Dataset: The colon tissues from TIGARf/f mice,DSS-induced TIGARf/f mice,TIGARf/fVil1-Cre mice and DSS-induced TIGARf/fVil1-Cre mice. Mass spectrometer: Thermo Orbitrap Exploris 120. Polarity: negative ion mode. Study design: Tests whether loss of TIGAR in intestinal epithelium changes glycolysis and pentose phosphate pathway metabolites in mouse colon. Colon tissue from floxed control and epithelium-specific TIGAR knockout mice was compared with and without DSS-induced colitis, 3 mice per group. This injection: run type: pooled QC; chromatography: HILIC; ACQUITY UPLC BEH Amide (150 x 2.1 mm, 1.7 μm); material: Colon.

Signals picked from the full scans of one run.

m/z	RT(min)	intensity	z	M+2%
253.2173	3.64	3.7e5	1	-
761.5810	3.64	2.1e5	1	-
759.5655	3.64	1.6e5	1	-
530.2882	3.64	1.2e5	-	-
200.8503	3.64	1.0e5	-	-
506.2887	3.65	4.3e5	1	-
198.8534	3.65	1.7e5	-	-
173.8822	3.65	1.2e5	-	-
241.2174	3.65	1.0e5	-	-
176.8259	3.66	8.5e5	-	-
407.2798	3.66	8.0e5	1	4
190.8593	3.66	6.1e5	-	-
144.8664	3.66	5.1e5	-	-
163.8403	3.66	4.8e5	-	-
165.8374	3.66	4.7e5	-	-
467.3011	3.66	4.1e5	1	-
192.8563	3.66	3.9e5	-	-
171.8852	3.66	3.8e5	-	-
214.7831	3.66	3.5e5	-	-
216.7806	3.66	3.4e5	-	-
146.8634	3.66	3.2e5	-	-
217.8782	3.66	3.1e5	-	-
212.7858	3.66	2.0e5	-	-
175.8284	3.66	1.9e5	-	-
266.9153	3.66	1.8e5	-	-
218.7784	3.66	1.8e5	-	-
507.2719	3.66	1.7e5	1	-
483.2727	3.67	4.2e5	1	-
244.8970	3.67	2.7e5	-	-
504.2729	3.67	1.1e5	-	-
251.2016	3.67	1.0e5	-	-
169.8340	3.68	7.8e5	-	-
227.2016	3.69	4.8e5	-	-
134.0472	3.70	6.8e5	1	-
116.9286	3.70	2.8e5	-	-
111.0200	3.71	7.6e5	-	-
325.0653	3.71	5.9e5	1	-
110.0248	3.71	5.7e5	-	-
189.0669	3.71	3.8e5	-	-
152.0353	3.71	2.9e5	-	-
153.0306	3.71	2.7e5	-	-
357.0545	3.71	1.9e5	-	-
367.0447	3.71	1.6e5	-	-
301.0207	3.71	1.5e5	-	-
328.0398	3.71	1.5e5	-	-
225.1860	3.71	1.5e5	-	-
140.0353	3.71	1.3e5	-	-
347.0470	3.71	1.3e5	-	-
261.0881	3.71	1.1e5	-	-
112.9856	3.72	9.8e5	-	-
94.9808	3.72	4.4e5	-	-
329.0852	3.72	1.4e5	-	-
302.0661	3.73	1.1e6	1	32
326.1107	3.73	1.0e6	1	-
112.0517	3.73	1.0e6	-	-
79.2750	3.73	3.8e5	-	-
428.0864	3.73	5.0e5	1	-
81.9469	3.73	4.0e5	-	-
144.0314	3.73	1.4e5	-	-
93.0207	3.74	1.1e6	1	-
146.0347	3.74	2.5e5	-	-
93.0094	3.74	1.8e5	-	-
369.1039	3.74	1.6e5	-	-
118.0160	3.74	1.6e5	-	-
112.0153	3.74	1.3e5	-	-
167.8369	3.75	5.7e5	-	-
84.9907	3.75	3.8e5	-	-
96.0203	3.75	3.5e5	-	-
171.8310	3.75	3.0e5	-	-
135.0424	3.75	2.8e5	-	-
160.0376	3.75	2.8e5	-	-
145.0269	3.75	2.6e5	-	-
80.0016	3.75	2.4e5	-	-
798.4497	3.75	2.3e5	1	35
819.5234	3.75	1.9e5	-	-
763.5090	3.75	1.7e5	1	-
117.0208	3.75	1.7e5	-	-
203.0741	3.75	1.5e5	-	-
256.8884	3.75	1.5e5	-	-
133.0269	3.75	1.4e5	-	-
741.5821	3.75	1.4e5	-	-
121.0156	3.75	1.4e5	-	-
119.0238	3.75	1.3e5	-	-
128.0176	3.75	1.1e5	-	-
159.0425	3.75	1.1e5	-	-
638.4397	3.75	1.1e5	-	-
82.3891	3.76	9.2e5	-	-
81.9471	3.76	7.5e5	-	-
203.0867	3.76	7.1e5	-	-
79.3869	3.76	6.9e5	-	-
565.3621	3.76	4.5e5	-	-
79.4973	3.76	4.5e5	-	-
677.4948	3.76	3.3e5	1	-
602.3460	3.76	3.3e5	-	-
82.0586	3.76	2.9e5	-	-
723.5031	3.76	2.6e5	1	-
825.4705	3.76	2.5e5	1	-
79.6088	3.76	2.0e5	-	-
82.5005	3.76	1.8e5	-	-
538.3515	3.77	5.8e5	1	-
757.4223	3.77	2.5e5	1	107
585.3530	3.77	2.4e5	-	-
795.4327	3.77	1.9e5	1	-
791.4888	3.77	1.9e5	1	-
199.1704	3.77	1.5e5	-	-
114.0561	3.77	1.5e5	-	-
636.4243	3.77	1.5e5	-	-
822.4963	3.77	1.0e5	-	-
580.3619	3.78	9.5e5	1	-
220.0088	3.79	5.0e5	-	-
119.9470	3.79	3.9e5	-	-
293.0518	3.79	2.7e5	-	-
610.4086	3.79	2.1e5	1	-
92.0254	3.79	2.1e5	-	-
192.9898	3.79	1.9e5	-	-
217.0340	3.79	1.7e5	-	-
293.0204	3.79	1.6e5	-	-
232.9992	3.79	1.5e5	-	-
250.9719	3.79	1.4e5	-	-
136.8917	3.79	1.3e5	-	-
315.0023	3.79	1.1e5	-	-
217.0210	3.79	1.1e5	-	-
198.9078	3.79	9.8e4	-	-
578.3464	3.80	9.5e5	-	-
207.9533	3.80	3.3e5	-	-
92.9280	3.80	1.3e5	-	-
497.2882	3.80	1.0e5	-	-
537.3310	3.81	8.8e5	-	-
480.3091	3.81	4.9e5	-	-
608.3933	3.81	4.6e5	1	-
169.8777	3.81	2.7e5	-	-
101.0244	3.81	1.4e5	-	-
626.3463	3.82	7.5e5	1	13
596.3933	3.82	3.1e5	1	-
636.3491	3.82	2.9e5	-	-
405.2639	3.82	1.7e5	1	-
368.1024	3.83	6.8e5	-	-
606.3778	3.83	3.6e5	1	-
145.0268	3.83	2.6e5	-	-
133.0269	3.83	1.2e5	-	-
479.2776	3.83	1.2e5	-	-
161.0217	3.83	1.1e5	-	-
218.0459	3.83	1.1e5	-	-
93.0207	3.84	9.8e5	-	-
160.0376	3.84	2.3e5	-	-
640.3357	3.84	1.9e5	-	-
80.0016	3.84	1.8e5	-	-
466.0903	3.84	1.6e5	2	-
146.0346	3.84	1.6e5	-	-
680.3549	3.84	1.2e5	-	-
585.3522	3.85	1.0e6	1	-
558.3334	3.85	9.7e5	1	39
664.3805	3.85	9.3e5	1	7
604.3613	3.85	4.8e5	1	-
740.3702	3.85	2.9e5	1	-
667.3556	3.85	1.5e5	-	-
746.3830	3.85	1.5e5	1	-
563.3468	3.86	5.0e5	1	-
506.3249	3.86	2.7e5	1	-
556.3189	3.86	1.8e5	-	-
662.3646	3.86	1.6e5	-	-
243.8993	3.87	9.4e5	-	-
245.8948	3.87	3.8e5	-	-
216.8804	3.87	2.3e5	-	-
268.9198	3.87	2.3e5	-	-
220.8755	3.87	1.3e5	-	-
224.8704	3.87	1.1e5	-	-
551.3468	3.87	1.0e5	-	-
129.0194	3.88	1.1e6	1	-
464.3146	3.88	6.1e5	-	-
581.3217	3.88	1.9e5	-	-
660.3487	3.88	1.7e5	-	-
222.8726	3.88	1.6e5	-	-
205.9242	3.88	1.2e5	-	-
213.0171	3.88	1.2e5	-	-
186.8959	3.88	1.0e5	-	-
131.0714	3.89	5.9e5	-	-
561.3312	3.89	4.6e5	1	-
392.1195	3.89	4.1e5	1	-
504.3088	3.89	3.1e5	1	-
171.9863	3.89	2.7e5	-	-
255.9681	3.89	1.5e5	-	-
467.3008	3.89	1.4e5	-	-
213.9263	3.89	1.4e5	-	-
765.5128	3.89	1.3e5	-	-
191.0197	3.90	5.6e5	-	-
712.3355	3.90	5.5e5	1	-
1049.6782	3.90	4.7e5	-	-
238.9482	3.90	4.2e5	-	-
99.0088	3.90	3.8e5	-	-
498.3545	3.90	3.1e5	1	-
425.1227	3.90	2.8e5	1	-
582.3426	3.90	2.6e5	-	-
652.3237	3.90	2.1e5	-	-
526.3144	3.90	1.9e5	-	-
639.3249	3.90	1.9e5	-	-
85.0295	3.90	1.7e5	-	-
140.9863	3.90	1.6e5	-	-
314.9885	3.90	1.5e5	-	-
211.0361	3.90	1.5e5	-	-
